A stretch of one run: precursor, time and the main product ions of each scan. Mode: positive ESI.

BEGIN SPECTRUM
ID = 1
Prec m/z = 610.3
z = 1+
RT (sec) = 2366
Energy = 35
mz,Height
174.2,3
195.2,15
236.2,7
365.3,10
366.3,6
368.2,10
369.3,3
395.2,3
397.2,100
398.3,18
436.3,11
437.3,3
448.3,86
449.2,25
450.3,4
577.3,20
578.3,6
592.4,4
END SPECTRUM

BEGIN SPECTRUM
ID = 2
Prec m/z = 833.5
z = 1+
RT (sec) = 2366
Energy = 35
mz,Height
261.4,3
299.3,4
313.4,5
317.5,8
335.3,4
481.5,8
554.3,12
573.5,100
578.0,6
608.4,3
624.4,3
681.6,2
682.4,5
715.6,3
752.9,5
802.4,5
809.7,9
817.0,6
END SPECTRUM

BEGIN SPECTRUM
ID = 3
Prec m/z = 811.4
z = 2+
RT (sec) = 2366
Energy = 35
mz,Height
666.1,25
680.1,96
681.1,26
722.6,22
723.5,9
727.8,8
736.4,95
737.1,100
738.1,11
788.2,36
789.1,8
793.3,11
1065.5,15
1066.5,7
1164.6,30
1165.6,21
1221.7,12
1222.7,11
END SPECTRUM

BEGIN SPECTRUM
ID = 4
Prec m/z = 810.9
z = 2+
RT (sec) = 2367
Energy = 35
mz,Height
665.9,11
666.6,7
680.1,58
681.0,13
722.6,16
727.6,5
736.6,100
737.7,16
788.0,9
788.6,7
793.2,9
1065.6,9
1066.6,4
1164.7,20
1165.6,12
1166.7,4
1221.7,7
1222.7,5
END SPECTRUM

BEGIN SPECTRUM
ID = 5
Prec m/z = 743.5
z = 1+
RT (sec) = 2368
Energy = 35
mz,Height
317.4,5
415.4,8
571.4,100
572.5,5
598.4,8
599.5,14
600.6,11
601.5,11
602.6,5
608.5,11
611.5,4
646.7,4
662.3,4
684.7,4
693.5,7
706.0,9
724.6,10
725.3,11
END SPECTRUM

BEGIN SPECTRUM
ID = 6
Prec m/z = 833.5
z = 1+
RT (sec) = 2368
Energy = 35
mz,Height
279.4,2
313.4,2
317.5,12
554.3,4
573.5,100
802.5,3
804.1,3
810.6,3
815.2,2
END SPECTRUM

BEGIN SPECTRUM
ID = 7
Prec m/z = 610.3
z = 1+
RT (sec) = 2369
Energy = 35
mz,Height
174.1,3
195.2,17
236.3,6
365.3,11
366.3,4
368.2,11
395.5,4
397.3,100
398.3,29
399.4,4
434.3,2
436.2,14
437.2,3
448.3,95
449.4,24
450.4,4
577.4,19
578.5,7
END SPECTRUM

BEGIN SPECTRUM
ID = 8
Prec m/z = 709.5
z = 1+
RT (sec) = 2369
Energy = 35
mz,Height
315.4,2
317.3,5
337.4,5
577.6,2
595.5,64
596.6,62
597.5,100
598.7,32
END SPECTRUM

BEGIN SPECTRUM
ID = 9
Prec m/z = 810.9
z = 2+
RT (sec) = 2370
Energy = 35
mz,Height
665.9,10
666.7,15
680.2,65
681.2,13
722.8,16
727.8,8
736.6,100
737.6,21
788.2,14
789.1,6
793.7,11
994.6,5
1065.6,10
1066.7,6
1164.6,18
1165.6,12
1221.7,9
1222.6,7
END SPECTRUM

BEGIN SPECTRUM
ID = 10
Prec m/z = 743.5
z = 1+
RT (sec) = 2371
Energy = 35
mz,Height
299.3,5
311.4,8
335.5,9
374.3,4
571.7,100
598.7,6
599.5,16
600.5,5
601.5,20
607.4,7
629.5,12
630.6,7
631.5,6
655.8,6
684.3,8
693.1,8
694.0,11
725.6,9
END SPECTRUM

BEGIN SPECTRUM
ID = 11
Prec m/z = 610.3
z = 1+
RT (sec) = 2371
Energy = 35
mz,Height
195.2,14
236.2,8
365.2,12
366.3,4
368.3,9
369.3,3
397.2,100
398.3,22
399.3,3
434.3,3
436.2,10
437.4,3
448.3,90
449.4,22
450.4,4
577.4,23
578.4,8
592.3,4
END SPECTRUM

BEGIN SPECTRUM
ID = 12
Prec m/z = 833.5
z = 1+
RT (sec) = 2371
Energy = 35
mz,Height
243.3,3
317.4,3
422.1,4
440.3,3
539.5,3
558.8,2
572.9,13
573.5,100
682.0,6
695.9,3
704.3,3
705.2,2
752.5,5
809.4,4
813.9,3
815.5,3
817.5,4
END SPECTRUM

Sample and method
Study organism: Solanum melongena
Acquired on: LTQ-FT (Thermo Fisher Scientific)
Run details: organism: Solanum melongena; tissue: flesh of fruit; cultivar: Senryounigou
Title: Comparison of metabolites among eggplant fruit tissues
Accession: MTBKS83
